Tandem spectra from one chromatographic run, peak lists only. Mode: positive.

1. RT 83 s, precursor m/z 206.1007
116.062	5
118.066	10
130.064	4
132.078	6
142.065	5
143.074	5
144.083	4
146.060	31
147.064	7
159.092	10
170.072	3
188.070	100
189.072	11
206.099	7

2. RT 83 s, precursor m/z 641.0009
171.954	22
189.050	25
199.077	34
293.090	24
303.982	26
373.073	24
391.003	26
426.940	21
493.111	40
518.029	36
538.006	25
602.023	51
610.092	28
640.997	100

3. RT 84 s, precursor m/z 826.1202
92.055	7
119.070	6
205.098	20
246.920	6
249.061	5
277.005	5
454.550	11
455.998	8
475.982	10
491.434	5
619.346	6
622.031	100
622.917	6
696.554	6

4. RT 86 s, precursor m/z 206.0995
115.054	3
117.062	3
118.062	8
119.069	2
130.066	2
132.081	4
143.069	4
144.081	13
146.060	31
155.060	4
159.093	11
170.059	8
188.070	100
189.074	15

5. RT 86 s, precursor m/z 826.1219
184.968	7
188.069	11
205.095	32
207.098	10
415.045	7
520.871	7
541.284	6
622.026	100
622.863	7
623.032	10
640.515	7
644.014	10
651.937	6
732.736	6

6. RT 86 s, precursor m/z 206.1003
118.065	8
130.065	3
132.080	3
143.072	2
144.079	8
146.060	25
147.061	2
159.092	9
170.058	4
188.042	3
188.070	100
189.073	12

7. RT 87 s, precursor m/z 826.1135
165.874	8
188.073	17
189.070	6
205.095	9
206.096	7
285.957	8
455.990	6
539.981	8
550.036	6
621.923	7
622.036	100
623.026	19
661.214	6
810.999	6

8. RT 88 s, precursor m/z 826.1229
159.095	7
188.070	20
205.095	19
223.927	4
351.958	5
353.960	4
438.411	7
475.989	5
478.062	7
540.010	6
558.013	9
566.447	5
622.029	100
623.031	12

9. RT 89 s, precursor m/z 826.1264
170.061	9
188.070	21
191.024	6
205.097	22
206.079	5
416.950	5
455.096	5
477.980	8
479.981	7
622.024	100
623.028	6
624.057	6
700.111	5
726.955	5

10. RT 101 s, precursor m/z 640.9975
198.102	70
227.062	65
292.944	88
329.016	91
452.861	86
479.930	74
514.144	88
521.458	67
523.252	79
528.932	79
562.004	74
566.997	74
602.030	100
613.418	74

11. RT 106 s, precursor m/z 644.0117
386.107	7
423.052	5
428.957	5
481.975	5
491.124	5
499.990	5
540.557	7
577.667	6
578.046	6
623.955	5
641.000	16
641.510	11
642.018	5
644.012	100

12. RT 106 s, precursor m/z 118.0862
76.027	8
118.086	100

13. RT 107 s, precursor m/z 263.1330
82.949	2
86.099	3
120.082	2
198.115	2
213.052	3
261.130	100
263.135	29

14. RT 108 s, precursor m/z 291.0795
98.099	8
115.006	13
132.105	8
179.044	7
191.104	8
195.050	11
221.068	10
225.063	7
242.053	8
278.907	7
281.958	9
289.090	100
289.165	8
291.076	85

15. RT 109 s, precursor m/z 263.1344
261.130	100
263.136	23

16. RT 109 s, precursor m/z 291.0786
115.003	8
159.080	14
177.049	11
185.168	8
195.057	14
203.057	12
218.036	10
221.073	11
221.108	15
239.081	8
251.017	8
265.090	17
289.091	100
291.079	57

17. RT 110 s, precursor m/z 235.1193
86.060	79
86.099	43
87.048	52
98.026	45
104.043	41
104.068	44
144.036	47
148.061	49
172.016	40
198.113	100
207.052	71
216.118	88
223.086	49
226.073	45

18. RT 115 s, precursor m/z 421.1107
109.099	13
147.048	12
171.138	11
205.125	12
217.155	12
219.098	15
233.154	11
312.757	17
314.186	14
322.132	11
374.221	12
391.074	12
419.137	12
421.110	100

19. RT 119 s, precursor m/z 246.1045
86.059	27
86.097	41
104.060	27
125.023	29
128.060	38
131.086	36
155.016	38
157.100	37
162.973	31
183.085	34
230.234	28
237.125	39
244.127	31
246.104	100

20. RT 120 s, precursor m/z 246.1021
118.085	40
127.086	43
129.075	37
130.084	41
137.071	37
142.013	41
147.071	40
148.060	40
156.080	78
184.075	36
204.978	40
221.954	37
230.082	49
246.104	100

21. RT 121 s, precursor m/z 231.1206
84.077	8
86.091	15
114.092	9
142.053	7
150.107	11
156.073	8
163.075	7
185.930	8
188.051	6
192.118	8
196.072	6
213.156	8
224.085	10
231.120	100

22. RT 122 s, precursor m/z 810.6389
128.069	24
138.055	58
142.088	13
168.069	27
170.081	82
188.091	100
189.090	19
204.089	22
385.950	18
391.176	14
405.150	14
421.142	23
608.226	36
746.347	13

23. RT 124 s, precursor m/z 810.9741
126.054	14
128.069	17
138.055	37
168.065	20
170.081	56
188.092	100
200.054	8
204.085	14
218.065	18
405.155	13
421.147	11
423.161	8
608.227	45
609.234	18

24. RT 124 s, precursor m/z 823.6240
111.041	10
126.053	14
128.071	20
138.056	45
168.067	21
170.080	36
188.092	100
189.093	11
230.033	13
240.047	14
413.157	14
608.232	33
630.206	12
646.174	12

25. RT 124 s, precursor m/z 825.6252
126.054	24
128.072	69
138.055	82
168.067	40
170.081	73
188.092	100
226.041	18
278.055	17
413.151	43
563.140	19
608.232	33
609.223	23
646.171	22
823.964	24

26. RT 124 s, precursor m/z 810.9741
126.054	17
128.070	15
138.054	39
146.082	8
168.065	14
170.082	61
188.091	100
204.085	13
218.065	18
405.151	13
421.145	20
423.162	13
608.230	40
609.237	15

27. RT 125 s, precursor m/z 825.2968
126.054	20
138.055	65
140.005	20
168.063	29
170.083	31
186.077	19
188.091	100
189.094	15
242.037	17
400.207	15
608.235	32
609.230	23
627.196	17
823.274	24

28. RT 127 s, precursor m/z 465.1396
103.038	7
141.065	6
154.052	7
165.137	7
178.052	9
185.094	8
207.115	8
233.150	8
286.145	8
313.219	8
318.104	9
395.010	7
447.138	13
465.136	100

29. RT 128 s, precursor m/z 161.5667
100.990	8
101.995	7
117.039	13
125.965	8
126.044	43
127.977	8
135.053	8
137.011	7
139.052	100
139.981	7
143.052	8
145.018	10
148.055	67
157.073	8

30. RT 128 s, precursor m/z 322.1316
96.991	3
139.079	3
145.050	2
155.116	3
207.051	7
240.121	2
244.133	3
258.889	2
262.131	8
277.090	3
300.092	2
315.119	2
320.138	100
322.134	15

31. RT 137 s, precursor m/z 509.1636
136.075	18
192.997	8
215.137	12
239.086	10
244.125	9
249.113	8
327.202	12
337.189	9
371.180	9
399.221	8
412.132	11
441.748	8
506.230	10
509.160	100

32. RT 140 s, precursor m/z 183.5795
97.969	4
104.031	8
119.002	5
126.044	25
139.052	56
141.957	4
145.013	12
148.058	19
149.059	5
161.002	4
161.065	100
162.066	9
163.027	32
181.040	7

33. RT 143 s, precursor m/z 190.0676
126.044	24
135.045	4
139.053	17
146.046	5
148.031	5
148.057	12
148.983	4
152.060	6
156.114	4
161.066	34
163.028	8
168.052	13
177.046	6
190.069	100

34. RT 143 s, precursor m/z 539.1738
120.080	5
163.087	5
213.135	5
220.080	5
419.225	17
437.229	10
483.923	5
484.907	5
503.224	8
523.157	5
535.225	5
537.200	11
537.307	6
539.177	100

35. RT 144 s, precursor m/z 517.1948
189.079	7
229.148	12
246.922	8
250.119	10
287.100	9
370.005	7
386.158	9
407.152	7
415.255	9
429.225	10
437.240	100
438.245	31
500.273	7
515.204	9

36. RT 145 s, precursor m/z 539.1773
142.936	4
224.057	3
243.090	9
244.087	4
246.083	3
350.138	3
371.174	3
377.142	31
378.141	4
437.241	7
439.241	5
522.008	3
536.165	4
539.174	100

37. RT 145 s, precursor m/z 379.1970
101.018	7
120.082	9
124.097	7
133.031	7
136.178	8
215.140	9
228.061	8
233.159	11
263.138	12
319.134	15
346.116	10
377.142	54
377.219	13
379.197	100

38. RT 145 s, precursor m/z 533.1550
143.117	6
229.127	5
233.073	6
299.133	5
303.127	6
325.392	6
373.089	7
401.174	5
437.236	100
438.243	38
451.210	11
531.215	6
531.268	10
533.160	29

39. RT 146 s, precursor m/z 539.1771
107.063	5
172.086	11
175.050	5
243.083	10
245.084	5
377.150	18
388.120	5
397.216	5
407.298	5
419.225	17
424.268	6
444.657	6
537.192	7
539.180	100

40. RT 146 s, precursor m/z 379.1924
88.040	7
131.072	9
171.078	6
229.163	6
232.110	6
233.151	8
237.048	7
330.682	7
347.164	7
369.133	7
375.068	7
377.142	12
377.216	7
379.194	100

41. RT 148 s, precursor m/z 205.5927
104.032	4
126.042	11
139.051	17
143.002	5
145.017	17
148.060	14
161.016	5
161.064	65
163.027	23
164.037	4
174.073	8
183.078	100
184.082	5
189.043	23

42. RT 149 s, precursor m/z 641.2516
89.059	20
133.086	22
156.011	10
177.111	9
221.137	3
271.032	14
371.227	100
372.229	14
373.234	3

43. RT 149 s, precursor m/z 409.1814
349.183	14
407.188	100
409.185	18

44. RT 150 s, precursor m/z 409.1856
349.183	12
407.189	100
409.191	7

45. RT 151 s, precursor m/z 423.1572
189.040	3
207.055	6
233.070	5
247.079	3
251.079	3
277.097	2
321.122	2
335.134	2
363.163	23
365.151	3
421.166	100
423.158	75

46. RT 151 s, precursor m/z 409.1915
349.183	10
407.188	100
409.192	6

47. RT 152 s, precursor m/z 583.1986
141.106	9
143.116	8
171.108	8
371.251	8
463.250	14
466.548	9
481.244	13
483.255	20
520.293	9
536.682	8
543.208	8
543.262	14
580.347	9
583.206	100

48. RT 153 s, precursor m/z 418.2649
86.095	38
103.041	69
103.075	24
133.087	43
141.097	29
151.099	32
189.127	35
219.129	26
251.151	47
304.146	39
353.180	75
363.167	35
399.184	100
416.205	41

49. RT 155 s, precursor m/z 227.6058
126.044	7
139.053	24
145.016	29
148.058	19
161.064	46
163.028	28
174.073	8
181.038	16
183.078	86
189.043	43
196.087	11
203.061	7
205.091	100
207.054	68

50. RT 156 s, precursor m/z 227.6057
89.062	8
126.044	13
139.053	13
145.019	14
161.043	7
161.066	34
163.027	32
174.073	9
181.040	10
183.078	48
189.042	10
205.091	100
206.092	12
207.053	50

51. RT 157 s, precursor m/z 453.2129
393.210	12
394.215	2
451.215	100
453.214	9

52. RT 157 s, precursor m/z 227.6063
89.060	9
121.099	8
139.053	16
161.065	32
163.025	17
174.071	10
181.036	10
183.079	47
189.044	27
196.089	13
205.042	12
205.092	100
207.053	22
225.064	12

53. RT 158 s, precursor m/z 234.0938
119.920	3
126.044	6
139.052	11
159.051	4
161.066	27
168.054	4
174.071	7
181.064	10
183.036	4
183.078	29
205.090	14
207.056	9
212.075	6
234.094	100

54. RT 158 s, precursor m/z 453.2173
393.210	11
451.215	100
453.218	7

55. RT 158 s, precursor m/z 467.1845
120.081	2
221.070	2
257.110	2
349.183	5
407.190	19
408.190	3
465.128	3
465.194	100
467.184	59

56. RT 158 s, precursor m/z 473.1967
89.059	5
131.114	3
195.061	3
233.146	3
234.129	3
241.140	4
376.671	3
403.710	3
415.259	10
435.113	3
453.187	3
456.193	3
459.282	3
473.197	100

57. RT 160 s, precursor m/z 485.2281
180.101	5
181.111	2
295.156	2
423.227	15
424.232	8
467.218	16
468.221	4
481.262	2
482.266	100
483.268	34
485.225	8

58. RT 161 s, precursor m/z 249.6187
89.060	4
139.051	5
145.017	12
161.065	21
163.028	14
181.037	8
183.077	27
189.042	18
196.085	12
205.090	34
207.053	43
227.104	100
228.108	4
233.070	30

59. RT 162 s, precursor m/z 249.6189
89.059	10
139.052	10
145.017	20
161.066	44
163.027	15
181.038	7
183.078	27
189.043	20
196.085	11
205.091	42
207.052	30
208.057	6
227.104	100
233.070	31

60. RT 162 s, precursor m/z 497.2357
437.236	11
495.241	100
497.236	45

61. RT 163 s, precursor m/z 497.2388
437.235	10
438.239	3
495.241	100
497.241	9

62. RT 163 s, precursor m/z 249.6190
89.058	13
139.052	14
145.016	15
161.065	63
163.028	20
183.078	34
189.043	22
196.085	13
205.091	34
207.054	51
225.064	19
227.104	100
228.105	13
233.070	32

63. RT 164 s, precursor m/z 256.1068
126.043	7
139.050	6
146.040	6
148.058	5
152.061	6
161.067	19
163.027	5
168.053	7
182.061	7
183.072	9
205.088	14
227.103	18
228.104	6
256.108	100

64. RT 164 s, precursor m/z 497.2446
437.237	10
438.239	3
495.241	100
497.244	6

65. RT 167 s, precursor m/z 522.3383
87.044	3
89.060	41
133.086	45
134.089	3
177.112	20
221.138	7
265.163	4
309.190	3
459.280	3
503.306	100
504.310	21
505.312	5
520.333	93
522.339	5

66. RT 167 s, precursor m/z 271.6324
139.051	13
145.017	12
161.065	21
163.031	26
174.072	13
183.077	20
189.044	19
196.087	22
205.089	16
207.055	26
227.106	48
233.070	44
249.118	100
251.079	48

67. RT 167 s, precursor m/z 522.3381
87.044	3
89.060	39
133.086	41
134.089	3
177.112	22
221.138	8
265.165	4
271.130	4
459.280	3
503.306	100
504.309	21
505.311	5
520.333	91
522.338	5

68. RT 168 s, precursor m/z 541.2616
128.853	1
133.083	1
159.067	1
173.075	1
208.910	1
233.073	1
305.150	1
309.965	1
380.204	1
409.969	1
474.851	1
481.262	6
539.267	35
541.262	100

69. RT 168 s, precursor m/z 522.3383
87.044	4
89.060	41
133.086	45
134.090	3
177.112	19
221.138	6
265.166	4
271.131	3
459.279	3
503.306	100
504.310	22
505.313	5
520.332	91
522.339	5

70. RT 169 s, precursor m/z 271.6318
145.014	9
161.063	12
163.027	18
174.072	9
181.041	8
183.080	14
189.043	14
205.092	14
207.053	40
218.098	9
227.105	26
233.069	15
249.118	100
251.080	33

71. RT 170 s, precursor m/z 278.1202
133.018	6
146.040	11
147.037	9
161.068	6
168.056	9
183.077	7
189.046	7
196.086	16
205.090	16
227.104	19
233.065	7
234.094	7
249.122	15
278.120	100

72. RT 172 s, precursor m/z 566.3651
89.060	26
133.086	28
177.112	13
221.138	5
265.164	3
309.190	3
547.333	66
548.336	17
549.339	4
564.359	100
566.365	6

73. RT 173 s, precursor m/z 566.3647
87.044	3
89.060	37
131.070	2
133.086	37
134.089	2
177.112	16
221.139	4
265.165	3
293.143	2
547.333	66
548.336	15
549.338	4
564.359	100
566.365	6

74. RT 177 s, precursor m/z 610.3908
87.044	2
89.060	25
133.086	26
177.112	11
221.138	3
265.164	2
591.359	47
592.362	12
593.365	3
608.386	100
610.391	6

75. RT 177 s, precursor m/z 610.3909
87.044	3
89.060	28
133.086	27
134.090	2
177.112	11
221.139	2
591.359	43
592.362	12
593.366	3
608.385	100
610.390	6

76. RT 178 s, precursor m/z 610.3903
87.044	2
89.060	25
133.086	28
177.112	12
265.164	2
591.358	42
592.361	12
593.365	3
608.386	100
610.391	7

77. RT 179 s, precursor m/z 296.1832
80.056	17
87.044	5
89.060	88
102.068	26
124.079	10
133.062	5
133.086	100
134.088	7
142.097	4
146.094	14
155.098	31
168.106	8
177.111	21
178.119	10

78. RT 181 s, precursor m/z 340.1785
89.059	3
90.064	1
144.077	1
166.090	1
177.112	1
188.103	2
207.057	1
278.099	1
316.159	1
337.174	1
337.672	3
338.173	7
338.671	2
340.179	100

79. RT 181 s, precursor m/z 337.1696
89.060	12
133.085	8
144.077	6
166.090	7
177.110	4
188.103	7
189.043	3
207.054	4
210.117	3
233.069	4
251.080	5
315.157	6
329.186	3
337.170	100

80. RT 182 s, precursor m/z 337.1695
89.059	12
133.085	8
144.076	5
166.090	7
177.111	3
188.102	5
189.043	3
207.054	5
233.070	4
251.080	5
277.095	5
315.158	6
329.189	4
337.170	100

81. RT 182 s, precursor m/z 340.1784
89.061	4
120.047	1
133.086	2
144.079	2
166.092	2
175.056	1
177.086	1
188.108	1
197.079	1
329.686	1
337.674	2
338.172	7
338.672	2
340.178	100

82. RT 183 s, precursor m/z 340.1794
80.058	1
89.060	7
130.040	1
131.069	1
133.089	1
144.078	1
166.088	1
210.115	1
218.139	1
277.091	1
316.658	1
337.670	1
338.173	5
340.179	100

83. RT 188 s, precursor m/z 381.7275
89.060	100
133.087	62
144.077	36
166.090	56
177.113	35
188.104	42
210.118	23
221.138	10
232.130	15
254.145	9
359.182	14
362.225	9
373.215	36
373.716	14

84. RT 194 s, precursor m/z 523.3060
87.046	29
89.061	92
133.085	100
177.112	38
219.129	18
243.118	19
261.130	15
283.182	16
287.147	12
327.199	27
331.178	14
353.176	14
520.271	22
520.308	16

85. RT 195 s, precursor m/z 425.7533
89.060	100
133.085	93
144.079	41
166.091	47
177.113	43
188.103	44
210.115	34
221.140	24
232.130	32
254.141	15
406.249	12
406.748	13
417.243	78
417.742	29

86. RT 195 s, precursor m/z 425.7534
89.060	97
133.086	100
134.089	14
144.077	29
166.090	43
177.113	47
188.103	34
210.116	39
221.139	30
232.131	32
254.142	28
406.249	16
417.241	80
417.745	18

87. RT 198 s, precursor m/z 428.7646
80.055	10
87.045	9
89.060	92
102.067	16
111.075	5
124.081	18
133.085	100
146.093	9
155.099	32
164.104	4
177.112	53
199.126	22
221.139	21
265.163	8

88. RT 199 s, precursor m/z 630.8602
89.059	80
133.085	100
177.109	25
221.137	23
239.146	29
261.129	23
349.183	33
393.206	28
437.238	23
619.875	45
620.372	42
622.350	76
622.850	63
623.342	31

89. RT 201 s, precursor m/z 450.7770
80.054	13
87.042	7
89.059	67
102.067	14
124.080	15
133.086	100
146.093	9
155.099	30
175.098	9
177.112	70
199.126	14
221.138	24
243.151	7
265.164	9

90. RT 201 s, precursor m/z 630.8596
87.045	11
89.060	50
133.085	56
177.113	40
305.154	13
393.211	19
437.232	11
611.363	19
611.861	13
619.873	19
620.373	21
622.349	100
622.849	61
623.350	25

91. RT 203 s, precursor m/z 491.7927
89.060	100
133.086	86
144.077	33
177.112	28
188.103	38
210.116	29
221.137	25
232.130	20
254.142	17
276.153	13
480.803	30
481.294	11
483.284	42
483.778	11

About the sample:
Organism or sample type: Homo sapiens
Instrument: maXis impact HD
Extract: 90% ethanol-water
Material: stool (fecal swab)
Method: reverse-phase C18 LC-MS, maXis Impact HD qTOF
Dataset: American Gut Phase 1 - Metabolomics
